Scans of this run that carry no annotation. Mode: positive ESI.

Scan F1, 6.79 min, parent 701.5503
m=701.5478;h=999
m=683.5385;h=90
m=594.1563;h=165
m=578.1275;h=37
m=552.5062;h=35
m=446.1234;h=27
m=383.3318;h=732
m=372.1003;h=60
m=371.1007;h=63
m=369.3516;h=285
m=356.0755;h=85
m=355.0709;h=70
m=338.2768;h=40
m=337.2724;h=29
m=333.2083;h=36
m=282.0556;h=26
m=281.0531;h=29
m=184.0724;h=25

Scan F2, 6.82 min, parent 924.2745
m=924.2709;h=999
m=889.2332;h=113
m=837.6072;h=18
m=836.6108;h=21
m=811.6020;h=18
m=519.1361;h=31
m=503.1047;h=26
m=445.1207;h=146
m=429.0885;h=168
m=415.0393;h=19
m=371.1001;h=237
m=355.0703;h=237
m=341.0179;h=61
m=297.0865;h=28
m=281.0508;h=51
m=266.9990;h=18
m=223.0639;h=16
m=219.1706;h=17

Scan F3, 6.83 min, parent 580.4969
m=580.4890;h=815
m=563.4933;h=79
m=563.4632;h=999
m=545.4587;h=51
m=517.4623;h=458
m=370.3583;h=186
m=369.3564;h=82
m=313.2781;h=35
m=293.1748;h=285
m=275.1651;h=261
m=257.1523;h=139
m=247.1689;h=137
m=233.1180;h=40
m=229.1577;h=130
m=191.1066;h=54
m=175.1459;h=43
m=161.1296;h=33
m=159.0813;h=33

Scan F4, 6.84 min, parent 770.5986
m=770.6009;h=999
m=753.5674;h=11
m=735.5516;h=13
m=717.5450;h=13
m=385.2234;h=8
m=383.3640;h=8
m=371.3569;h=14
m=370.3551;h=21
m=369.3518;h=369
m=367.3376;h=8
m=367.2101;h=19
m=349.2011;h=23
m=331.1874;h=9
m=243.2106;h=8
m=184.0734;h=136
m=161.1336;h=12
m=147.1169;h=10
m=135.1162;h=8

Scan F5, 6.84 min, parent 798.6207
m=787.6119;h=41
m=786.5975;h=421
m=780.5485;h=30
m=609.5740;h=64
m=397.3827;h=35
m=369.3517;h=68
m=184.0732;h=999

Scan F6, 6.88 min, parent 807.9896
m=788.6065;h=264
m=787.6038;h=999
m=786.6004;h=887
m=185.0764;h=55
m=184.0740;h=459

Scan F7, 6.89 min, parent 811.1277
m=808.9956;h=40
m=807.9974;h=44
m=524.3698;h=23
m=185.0764;h=116
m=184.0737;h=999
m=125.0006;h=70
m=86.0981;h=30

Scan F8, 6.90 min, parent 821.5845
m=815.6218;h=101
m=814.6080;h=292
m=813.6099;h=551
m=812.6062;h=600
m=811.6028;h=553
m=810.6009;h=999
m=808.5837;h=48
m=789.6053;h=120
m=788.6050;h=442
m=787.6057;h=578
m=786.6006;h=370
m=774.5035;h=33
m=773.5071;h=131
m=649.5131;h=108
m=506.3573;h=25
m=186.0782;h=47
m=185.0770;h=134
m=184.0735;h=923

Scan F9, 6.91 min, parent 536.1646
m=536.1650;h=999
m=519.1389;h=345
m=503.1055;h=464
m=415.0364;h=321
m=359.0302;h=29
m=344.9768;h=22
m=341.0176;h=131
m=326.9638;h=189
m=299.0614;h=198
m=281.0509;h=967
m=265.0199;h=46
m=223.0625;h=38
m=221.0841;h=73
m=207.0326;h=26
m=149.0441;h=75
m=147.0654;h=109
m=73.0485;h=21

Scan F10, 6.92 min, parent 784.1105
m=764.6117;h=78
m=762.6010;h=58
m=761.5819;h=44
m=761.5610;h=29
m=749.5539;h=101
m=748.5461;h=58
m=369.3467;h=259
m=185.0763;h=66
m=184.0727;h=999
m=124.9975;h=24

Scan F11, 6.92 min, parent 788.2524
m=786.0781;h=39
m=186.0773;h=83
m=185.0761;h=276
m=184.0732;h=999
m=124.9996;h=43

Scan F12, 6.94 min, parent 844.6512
m=844.6479;h=194
m=786.5985;h=999
m=184.0730;h=116

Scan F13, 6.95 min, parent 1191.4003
m=1191.3844;h=97
m=811.6037;h=77
m=810.5988;h=494
m=809.5842;h=63
m=808.5797;h=59
m=787.6023;h=183
m=786.5991;h=999
m=184.0730;h=69

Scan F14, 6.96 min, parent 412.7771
m=412.7730;h=178
m=337.2066;h=230
m=323.2228;h=76
m=319.1943;h=999
m=86.0993;h=36

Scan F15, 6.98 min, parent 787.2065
m=785.0723;h=85
m=784.0712;h=24
m=524.3685;h=22
m=185.0761;h=230
m=184.0733;h=999
m=125.0000;h=64
m=86.0980;h=30

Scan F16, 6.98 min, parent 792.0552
m=792.0582;h=383
m=787.6050;h=872
m=786.6259;h=92
m=786.5949;h=415
m=775.6071;h=163
m=774.5967;h=258
m=739.5185;h=155
m=738.5173;h=126
m=733.5387;h=178
m=629.5848;h=649
m=628.5825;h=83
m=611.5840;h=296
m=370.3565;h=251
m=369.3504;h=418
m=187.0802;h=118
m=186.0769;h=275
m=185.0757;h=375
m=184.0731;h=999

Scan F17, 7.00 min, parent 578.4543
m=578.4570;h=999
m=561.4824;h=20
m=561.4561;h=45
m=543.4609;h=16
m=509.2201;h=15
m=369.3522;h=333
m=273.2561;h=17
m=243.2096;h=33
m=215.1732;h=15
m=210.1105;h=226
m=201.1579;h=14
m=189.1640;h=18
m=175.1453;h=21
m=161.1313;h=21
m=149.1334;h=14
m=147.1161;h=27
m=135.1163;h=30
m=133.0978;h=15

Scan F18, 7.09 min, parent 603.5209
m=586.4932;h=35
m=586.4362;h=212
m=398.3895;h=582
m=397.3848;h=455
m=397.3659;h=58
m=370.3513;h=579
m=369.3548;h=999
m=288.2758;h=25
m=235.1356;h=37
m=233.2302;h=22
m=216.1802;h=86
m=175.1499;h=39
m=161.1312;h=191
m=147.1191;h=35
m=135.1175;h=102
m=121.1059;h=107
m=59.0644;h=377

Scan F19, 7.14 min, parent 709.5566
m=709.5507;h=999
m=692.5923;h=35
m=692.5674;h=88
m=692.5143;h=35
m=691.5657;h=123
m=650.5007;h=34
m=548.4748;h=47
m=438.2932;h=56
m=397.3399;h=93
m=370.3532;h=90
m=369.3498;h=283
m=345.1855;h=37
m=341.2178;h=86
m=341.1930;h=37
m=324.2118;h=66
m=217.1992;h=30
m=203.1839;h=38
m=88.1105;h=31

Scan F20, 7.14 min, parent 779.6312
m=762.6074;h=182
m=762.5966;h=261
m=762.5618;h=137
m=744.6173;h=165
m=744.5711;h=940
m=721.6278;h=118
m=578.5530;h=106
m=552.5337;h=375
m=534.5193;h=596
m=505.3410;h=148
m=480.3354;h=97
m=464.3246;h=119
m=411.2593;h=156
m=370.3564;h=968
m=369.3560;h=999
m=264.2679;h=107
m=184.0733;h=437
m=135.1153;h=141

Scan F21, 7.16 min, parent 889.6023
m=889.6067;h=749
m=799.5117;h=999
m=798.5016;h=80
m=782.5068;h=44
m=743.4497;h=204
m=742.4417;h=156
m=687.3849;h=35
m=686.3788;h=207
m=581.3428;h=99
m=580.3417;h=54
m=564.3450;h=88
m=525.2881;h=60
m=524.2747;h=95
m=468.2128;h=32
m=363.1790;h=56
m=362.1701;h=111
m=219.1743;h=460
m=163.1112;h=58

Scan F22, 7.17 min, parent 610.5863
m=610.5868;h=999
m=608.6423;h=11
m=593.4415;h=5
m=575.5133;h=30
m=575.4863;h=7
m=552.5404;h=5
m=551.4957;h=5
m=534.5206;h=46
m=516.5278;h=10
m=369.3507;h=104
m=338.2715;h=18
m=337.2739;h=6
m=313.2625;h=9
m=312.2595;h=8
m=264.2732;h=19
m=161.1277;h=6
m=149.1335;h=8
m=59.0633;h=194

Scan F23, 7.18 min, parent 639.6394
m=639.6396;h=999
m=637.5829;h=26
m=622.4305;h=32
m=622.4031;h=174
m=622.3325;h=69
m=622.3065;h=238
m=566.3508;h=42
m=566.2607;h=39
m=566.2346;h=41
m=552.5365;h=64
m=534.5214;h=259
m=516.5217;h=33
m=510.2935;h=55
m=510.2723;h=29
m=510.1853;h=102
m=454.1136;h=52
m=264.2683;h=70
m=88.1129;h=340

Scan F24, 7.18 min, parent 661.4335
m=661.4391;h=999
m=626.5153;h=25
m=605.4172;h=16
m=605.3972;h=36
m=605.3677;h=144
m=549.3156;h=190
m=493.2465;h=74
m=437.1949;h=28
m=437.1780;h=21
m=383.3354;h=39
m=370.3483;h=13

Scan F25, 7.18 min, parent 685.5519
m=685.5488;h=999
m=667.5732;h=17
m=534.5292;h=15
m=383.3315;h=32
m=370.3495;h=45
m=369.3528;h=480
m=367.3365;h=19
m=317.2081;h=107
m=301.2228;h=19
m=299.2029;h=15
m=281.2018;h=15
m=243.2072;h=16
m=215.1834;h=26
m=175.1481;h=31
m=165.1690;h=20
m=161.1310;h=27
m=147.1145;h=21
m=135.1134;h=15

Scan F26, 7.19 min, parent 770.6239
m=762.5950;h=111
m=753.5529;h=30
m=735.5562;h=24
m=717.5725;h=22
m=703.5613;h=89
m=685.5534;h=58
m=617.4933;h=23
m=603.4766;h=41
m=525.4313;h=28
m=370.3532;h=23
m=369.3520;h=999
m=335.2220;h=70
m=317.2117;h=50
m=299.1993;h=23
m=184.0735;h=100
m=161.1318;h=24

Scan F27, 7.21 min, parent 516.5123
m=516.5095;h=793
m=499.4140;h=37
m=481.4272;h=24
m=383.3613;h=168
m=369.3491;h=584
m=264.2675;h=999
m=259.2474;h=31
m=189.1613;h=21
m=147.1178;h=36

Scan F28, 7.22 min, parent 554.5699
m=536.5297;h=999
m=534.5225;h=33
m=518.5201;h=93
m=506.5199;h=33
m=369.3505;h=58
m=284.2868;h=36
m=283.2831;h=61
m=282.2802;h=31
m=266.2760;h=219
m=265.2722;h=424
m=264.2684;h=242
m=253.2716;h=38
m=252.2687;h=25

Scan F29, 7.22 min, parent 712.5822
m=712.5848;h=258
m=695.5749;h=40
m=694.5699;h=28
m=677.5422;h=89
m=652.4850;h=28
m=385.3385;h=54
m=384.3264;h=45
m=383.3341;h=48
m=370.3568;h=31
m=369.3902;h=27
m=369.3512;h=521
m=367.3363;h=999
m=327.2081;h=21
m=293.2134;h=50
m=291.2043;h=33
m=275.2015;h=25
m=161.1365;h=24
m=147.1143;h=28

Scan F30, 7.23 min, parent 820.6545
m=762.5994;h=999
m=184.0737;h=174

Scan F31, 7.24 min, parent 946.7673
m=946.7608;h=949
m=911.7560;h=57
m=911.7199;h=318
m=893.7176;h=999
m=886.5817;h=86
m=875.7131;h=218
m=811.6415;h=147
m=793.6329;h=255
m=779.6174;h=213
m=771.6318;h=33
m=771.6013;h=41
m=629.4720;h=86
m=617.5081;h=34
m=615.4949;h=51
m=611.4653;h=134
m=599.5054;h=54
m=529.3873;h=31
m=493.3929;h=39

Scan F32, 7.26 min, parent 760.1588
m=579.5323;h=30
m=369.3483;h=28
m=185.0775;h=37
m=184.0731;h=999
m=125.0007;h=23

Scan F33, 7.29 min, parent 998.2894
m=998.2849;h=999
m=963.2478;h=117
m=945.6925;h=22
m=810.6004;h=10
m=725.1703;h=9
m=593.1557;h=11
m=519.1362;h=24
m=503.1088;h=59
m=445.1175;h=109
m=429.0894;h=119
m=415.0390;h=13
m=371.1011;h=171
m=359.0276;h=9
m=355.0695;h=165
m=341.0176;h=41
m=299.0623;h=10
m=281.0511;h=38
m=266.9982;h=13

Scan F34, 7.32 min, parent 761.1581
m=758.1487;h=21
m=744.5641;h=24
m=726.5915;h=20
m=672.3179;h=23
m=600.5096;h=47
m=599.5072;h=20
m=579.5331;h=66
m=393.2263;h=32
m=369.3516;h=72
m=185.0748;h=100
m=184.0735;h=999
m=125.0004;h=25
m=86.0980;h=24

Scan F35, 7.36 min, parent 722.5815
m=581.5397;h=999
m=580.5363;h=139
m=579.5331;h=110
m=367.3358;h=27

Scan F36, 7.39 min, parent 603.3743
m=586.4448;h=115
m=585.5616;h=29
m=568.4332;h=113
m=543.4514;h=433
m=370.3543;h=521
m=369.3517;h=999
m=279.1132;h=86
m=243.2117;h=37
m=233.2220;h=54
m=203.1716;h=84
m=187.1494;h=65
m=175.0922;h=63
m=147.1175;h=24
m=88.1143;h=223
m=59.0605;h=27

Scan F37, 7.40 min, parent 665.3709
m=665.3709;h=778
m=648.5554;h=25
m=623.3241;h=596
m=567.2605;h=999
m=511.2011;h=123
m=485.2834;h=39
m=417.1583;h=56
m=361.0970;h=50
m=315.1337;h=31
m=305.0331;h=34
m=297.1244;h=36
m=279.1141;h=34
m=271.2075;h=30
m=259.0731;h=37
m=241.0612;h=32
m=215.1429;h=121
m=177.0896;h=28
m=159.0789;h=51

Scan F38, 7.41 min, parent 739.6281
m=722.5793;h=53
m=704.5671;h=206
m=686.5571;h=158
m=668.5450;h=21
m=370.3553;h=999
m=369.3517;h=767
m=368.3387;h=31
m=367.3360;h=26
m=336.2249;h=50
m=335.2216;h=69
m=318.2139;h=48
m=317.2103;h=70
m=300.2039;h=26
m=299.2010;h=37
m=243.2104;h=24
m=161.1320;h=32
m=147.1163;h=28

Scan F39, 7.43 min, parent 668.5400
m=668.5464;h=999
m=651.5594;h=17
m=651.5266;h=24
m=651.5023;h=21
m=633.5031;h=20
m=549.4857;h=406
m=423.3051;h=96
m=397.2940;h=87
m=395.2795;h=141
m=383.3312;h=46
m=370.3512;h=97
m=369.3503;h=168
m=369.2637;h=35
m=311.2957;h=23
m=300.2074;h=17
m=283.2616;h=49
m=243.2078;h=17
m=147.1147;h=18

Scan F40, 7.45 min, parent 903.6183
m=903.6242;h=999
m=868.7013;h=60
m=850.6961;h=933
m=816.6358;h=108
m=799.5121;h=756
m=782.5114;h=68
m=743.4477;h=187
m=742.4437;h=83
m=686.3798;h=80
m=632.3344;h=82
m=581.3438;h=86
m=564.3419;h=134
m=525.2812;h=65
m=524.2766;h=53
m=363.1802;h=60
m=362.1720;h=85
m=219.1748;h=481
m=217.1589;h=46

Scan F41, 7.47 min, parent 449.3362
m=449.3421;h=999
m=419.3156;h=137
m=419.3053;h=150
m=368.3344;h=77
m=59.0628;h=742

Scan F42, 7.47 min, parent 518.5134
m=518.5110;h=999
m=516.8420;h=24
m=516.8122;h=24
m=501.5083;h=27
m=488.2768;h=12
m=438.3786;h=22
m=421.3481;h=24
m=399.2741;h=24
m=333.2940;h=48
m=319.2825;h=51
m=151.0968;h=505
m=133.0847;h=32
m=107.0767;h=14
m=89.0611;h=104

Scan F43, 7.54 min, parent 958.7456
m=941.7233;h=45
m=923.6965;h=206
m=905.6910;h=127
m=649.4475;h=27
m=577.5145;h=42
m=575.5010;h=114
m=568.4697;h=394
m=551.4453;h=314
m=391.2805;h=50
m=369.3494;h=999
m=183.1017;h=137
m=165.0899;h=33

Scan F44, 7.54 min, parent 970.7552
m=970.7650;h=999
m=953.6910;h=27
m=935.7260;h=159
m=917.7625;h=17
m=917.7198;h=271
m=899.7048;h=102
m=835.6389;h=21
m=803.6136;h=16
m=795.6195;h=18
m=785.5852;h=16
m=739.5656;h=15
m=661.4789;h=36
m=635.4663;h=15
m=577.5145;h=36
m=576.5004;h=25
m=575.4977;h=28
m=369.3509;h=16
m=339.2879;h=18

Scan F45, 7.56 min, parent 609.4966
m=609.4979;h=999
m=593.1490;h=8
m=577.1202;h=7
m=489.0609;h=8
m=415.0343;h=24
m=400.9862;h=23
m=355.0691;h=137
m=354.3333;h=9
m=299.0642;h=11
m=285.0064;h=20
m=281.0692;h=7
m=281.0508;h=24
m=266.9950;h=13
m=221.0836;h=16
m=149.0438;h=6
m=147.0655;h=8
m=59.0632;h=156

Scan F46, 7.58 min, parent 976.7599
m=959.7473;h=25
m=959.7063;h=20
m=941.7082;h=144
m=923.7089;h=999
m=905.7020;h=62
m=823.6375;h=24
m=643.4762;h=28
m=623.4990;h=38
m=621.4829;h=26
m=619.4710;h=49
m=613.4836;h=21
m=599.5043;h=33
m=597.4897;h=59
m=577.5261;h=28
m=575.5081;h=59
m=337.2766;h=22

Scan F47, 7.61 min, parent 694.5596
m=694.5536;h=999
m=677.5696;h=20
m=677.5411;h=55
m=663.4607;h=18
m=659.6201;h=18
m=659.5496;h=19
m=659.5162;h=41
m=579.5337;h=746
m=575.5026;h=450
m=549.4851;h=55
m=423.3224;h=19
m=421.2939;h=193
m=397.2941;h=151
m=383.3278;h=43
m=370.3600;h=15
m=369.3508;h=152
m=326.2289;h=15

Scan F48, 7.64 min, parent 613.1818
m=613.1815;h=999
m=578.5140;h=96
m=577.4980;h=63
m=403.9818;h=51
m=402.9809;h=28
m=398.3834;h=30
m=358.0681;h=135
m=357.0677;h=142
m=356.0674;h=112
m=355.0681;h=42
m=339.2744;h=37
m=315.2775;h=36
m=314.2764;h=26
m=284.0520;h=32
m=282.0533;h=30
m=269.9978;h=27
m=222.0836;h=24
m=221.0849;h=31

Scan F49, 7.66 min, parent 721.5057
m=721.5057;h=999
m=719.2284;h=6
m=704.5629;h=8
m=703.5679;h=7
m=686.5602;h=20
m=668.5461;h=49
m=602.5244;h=9
m=580.5355;h=33
m=576.4933;h=6
m=422.2988;h=6
m=371.3560;h=5
m=370.3558;h=123
m=369.3505;h=101
m=368.3364;h=6
m=353.2307;h=16
m=317.2122;h=7
m=299.2010;h=6
m=59.0631;h=66

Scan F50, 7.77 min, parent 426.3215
m=426.3195;h=999
m=417.3138;h=154
m=409.4260;h=21
m=409.3722;h=10
m=409.2794;h=20
m=404.3361;h=31
m=370.2428;h=35
m=355.2195;h=9
m=314.1872;h=10
m=307.2085;h=10
m=264.2679;h=101
m=240.0251;h=13
m=222.0197;h=14
m=184.0715;h=14
m=180.9605;h=19
m=162.9470;h=94
m=136.9308;h=10
m=118.9196;h=16

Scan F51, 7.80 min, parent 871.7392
m=813.6819;h=999
m=811.6563;h=25
m=184.0731;h=137

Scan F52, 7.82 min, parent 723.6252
m=688.5720;h=252
m=670.5587;h=382
m=538.4315;h=22
m=371.3575;h=36
m=370.3545;h=999
m=369.3509;h=799
m=368.3395;h=306
m=367.3355;h=220
m=320.2298;h=34
m=319.2251;h=56
m=302.2191;h=66
m=301.2162;h=78
m=161.1312;h=29
m=147.1165;h=27

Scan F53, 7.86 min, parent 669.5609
m=669.5547;h=999
m=370.3589;h=28
m=369.3506;h=903
m=313.2854;h=19
m=301.2148;h=105
m=287.2712;h=24
m=257.2307;h=25
m=179.1779;h=22
m=175.1474;h=27
m=161.1333;h=45
m=147.1159;h=39
m=135.1169;h=39

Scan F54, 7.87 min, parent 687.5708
m=687.5645;h=615
m=669.5554;h=136
m=371.3571;h=63
m=370.3535;h=94
m=369.3505;h=999
m=367.3331;h=40
m=319.2243;h=90
m=318.2144;h=30
m=301.2161;h=58
m=259.2423;h=22
m=243.2099;h=25
m=233.2266;h=26
m=161.1340;h=31
m=147.1168;h=29

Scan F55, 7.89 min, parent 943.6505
m=943.6577;h=999
m=926.7653;h=41
m=908.7097;h=251
m=890.7067;h=244
m=826.5328;h=150
m=812.5132;h=50
m=799.5081;h=357
m=743.4383;h=88
m=688.3970;h=56
m=632.3275;h=119
m=576.5004;h=73
m=575.4983;h=49
m=564.3435;h=229
m=532.2098;h=57
m=362.1712;h=174
m=346.1791;h=71
m=219.1745;h=823
m=191.1073;h=41

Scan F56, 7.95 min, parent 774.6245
m=774.6251;h=999
m=757.5943;h=376
m=756.5600;h=50
m=721.5242;h=26
m=667.1761;h=31
m=651.1481;h=53
m=601.5294;h=27
m=575.5049;h=103
m=563.0803;h=26
m=549.4911;h=26
m=503.3752;h=35
m=501.3579;h=389
m=477.3541;h=151
m=475.3268;h=26
m=369.3513;h=197
m=337.2765;h=31
m=221.0843;h=26
m=184.0733;h=74

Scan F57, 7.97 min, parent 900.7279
m=900.7167;h=999
m=883.7017;h=444
m=882.7122;h=46
m=865.7381;h=38
m=865.6871;h=178
m=847.6875;h=97
m=842.6584;h=53
m=813.6851;h=173
m=755.6343;h=33
m=741.5745;h=36
m=717.5753;h=28
m=627.4588;h=84
m=589.4828;h=159
m=577.5126;h=28
m=573.4831;h=32
m=549.4858;h=91
m=277.2197;h=38
m=184.0724;h=34

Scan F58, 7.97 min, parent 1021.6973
m=1021.7051;h=182
m=1004.6671;h=999
m=986.7361;h=25
m=986.7054;h=45
m=986.6550;h=142
m=986.6219;h=21
m=968.7162;h=44
m=786.4943;h=29
m=768.4929;h=129
m=550.3268;h=531
m=522.3298;h=35
m=494.2712;h=63
m=421.3109;h=22
m=365.2510;h=21
m=219.1732;h=38

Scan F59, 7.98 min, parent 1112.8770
m=1112.8807;h=201
m=722.6057;h=999
m=687.5701;h=249
m=669.5555;h=254
m=587.4778;h=37
m=537.4280;h=74
m=535.4532;h=33
m=369.3518;h=948
m=367.3343;h=26
m=319.2249;h=37
m=301.2149;h=62

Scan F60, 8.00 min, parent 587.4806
m=587.4807;h=817
m=570.5084;h=33
m=570.4435;h=38
m=552.5045;h=999
m=370.3607;h=38
m=369.3501;h=909
m=367.3382;h=54
m=314.2751;h=122
m=313.2726;h=108
m=311.2090;h=31
m=243.2090;h=26
m=233.2245;h=33
m=219.1462;h=31
m=177.1628;h=25
m=161.1323;h=21
m=147.1168;h=33

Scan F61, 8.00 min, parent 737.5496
m=727.5731;h=33
m=720.5643;h=312
m=702.5530;h=174
m=684.5416;h=45
m=604.5365;h=40
m=464.3470;h=60
m=463.3391;h=54
m=438.3296;h=42
m=370.3552;h=999
m=369.3518;h=761
m=369.2098;h=175
m=352.2193;h=120
m=351.2151;h=195
m=334.2095;h=52
m=333.2072;h=85
m=316.2025;h=40
m=315.1948;h=56
m=161.1326;h=33

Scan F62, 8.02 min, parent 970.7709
m=970.7643;h=999
m=953.7206;h=42
m=935.7534;h=88
m=935.7220;h=87
m=917.7182;h=180
m=899.7294;h=21
m=899.6945;h=40
m=809.6524;h=21
m=807.6569;h=32
m=697.4855;h=19
m=679.4950;h=31
m=679.4710;h=20
m=653.4745;h=23
m=637.4833;h=25
m=635.4644;h=37
m=601.5175;h=38
m=577.5179;h=129
m=575.5001;h=91

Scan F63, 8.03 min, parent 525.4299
m=508.5323;h=634
m=508.5147;h=381
m=507.5238;h=254
m=369.3505;h=999
m=231.2316;h=57
m=184.0765;h=204
m=81.0721;h=101
m=71.0835;h=127

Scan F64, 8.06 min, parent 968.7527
m=968.7485;h=999
m=951.7260;h=60
m=950.7725;h=18
m=950.7204;h=12
m=933.7092;h=170
m=915.7084;h=105
m=897.6921;h=18
m=835.6190;h=14
m=695.4819;h=47
m=677.4876;h=12
m=677.4682;h=28
m=671.4828;h=22
m=659.4805;h=12
m=653.4783;h=18
m=601.5215;h=45
m=599.5070;h=38
m=577.5137;h=34
m=575.5012;h=185

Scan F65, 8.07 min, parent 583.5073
m=583.4999;h=110
m=566.5633;h=81
m=566.5419;h=108
m=566.5247;h=135
m=520.5709;h=104
m=370.3558;h=274
m=369.3524;h=999
m=219.1707;h=50

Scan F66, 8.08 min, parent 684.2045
m=684.2013;h=999
m=489.0570;h=16
m=475.0047;h=11
m=445.1206;h=13
m=429.0892;h=417
m=400.9848;h=34
m=359.0275;h=40
m=355.0709;h=182
m=341.0190;h=233
m=324.9866;h=11
m=295.1028;h=20
m=281.0519;h=43
m=266.9999;h=25
m=225.0422;h=15
m=221.0850;h=63
m=207.0331;h=26
m=147.0661;h=14
m=73.0480;h=11

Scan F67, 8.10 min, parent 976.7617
m=959.7188;h=69
m=959.6919;h=74
m=958.7269;h=95
m=941.7172;h=999
m=923.7055;h=859
m=843.6454;h=108
m=817.5917;h=99
m=803.6131;h=76
m=791.5837;h=51
m=661.4784;h=113
m=637.4775;h=99
m=625.5151;h=128
m=615.4944;h=128
m=613.4799;h=181
m=599.5002;h=432
m=577.5181;h=238
m=575.4952;h=64
m=369.3466;h=57

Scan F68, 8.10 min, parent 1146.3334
m=1146.3196;h=999
m=1111.3386;h=16
m=1111.3074;h=14
m=1111.2662;h=59
m=1086.6608;h=29
m=1086.6353;h=63
m=794.1115;h=15
m=755.5746;h=18
m=519.1165;h=15
m=503.1071;h=20
m=445.1153;h=103
m=429.0854;h=90
m=371.1016;h=103
m=369.3448;h=20
m=355.0672;h=80
m=341.0139;h=25
m=281.0538;h=31
m=221.0868;h=13

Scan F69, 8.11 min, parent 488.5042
m=488.4984;h=999
m=471.4792;h=524
m=471.4583;h=21
m=471.3396;h=84
m=453.3528;h=41
m=428.3318;h=60
m=303.3057;h=85
m=303.2841;h=101
m=289.2931;h=132
m=289.2715;h=340
m=275.2557;h=161
m=107.0686;h=452
m=89.0616;h=172

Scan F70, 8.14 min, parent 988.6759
m=971.7528;h=99
m=953.7380;h=417
m=935.7285;h=316
m=932.6193;h=999
m=928.6716;h=123
m=917.7358;h=59
m=876.5557;h=593
m=820.4853;h=319
m=697.4955;h=86
m=653.4656;h=67
m=603.5333;h=176
m=579.5231;h=71
m=577.5192;h=251
m=575.5052;h=87
m=369.3508;h=151
m=311.2015;h=464
m=255.1389;h=367
m=219.1747;h=411

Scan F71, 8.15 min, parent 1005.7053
m=1005.7043;h=999
m=988.7615;h=10
m=988.7103;h=12
m=988.6722;h=55
m=970.7515;h=17
m=952.7474;h=42
m=932.6130;h=393
m=876.5529;h=199
m=820.4852;h=92
m=764.4274;h=32
m=708.3629;h=8
m=658.3798;h=15
m=423.3265;h=27
m=367.2617;h=36
m=311.2009;h=209
m=255.1379;h=130
m=219.1734;h=157
m=199.0749;h=23

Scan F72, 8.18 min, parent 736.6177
m=719.5577;h=235
m=701.5587;h=143
m=683.5759;h=92
m=603.5320;h=40
m=577.5144;h=97
m=463.3423;h=21
m=437.3265;h=29
m=383.3663;h=455
m=369.3515;h=999
m=351.2154;h=150
m=333.2054;h=51
m=315.1935;h=34
m=257.2254;h=21
m=243.2097;h=30
m=161.1318;h=38
m=147.1165;h=28
m=135.1172;h=22

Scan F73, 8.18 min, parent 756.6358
m=721.6020;h=29
m=698.5430;h=26
m=577.5167;h=999
m=423.3099;h=55
m=397.3010;h=22
m=371.3559;h=40
m=370.3516;h=59
m=369.3513;h=146

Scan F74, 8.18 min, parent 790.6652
m=773.6246;h=266
m=755.6127;h=53
m=603.5369;h=66
m=601.5153;h=633
m=575.5032;h=129
m=519.4055;h=77
m=517.3903;h=304
m=493.3887;h=931
m=491.3713;h=999
m=369.3475;h=31
m=265.2520;h=32
m=184.0725;h=263
m=88.1131;h=173

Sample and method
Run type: pooled QC
Method: reversed phase LC-QTOF
Dataset: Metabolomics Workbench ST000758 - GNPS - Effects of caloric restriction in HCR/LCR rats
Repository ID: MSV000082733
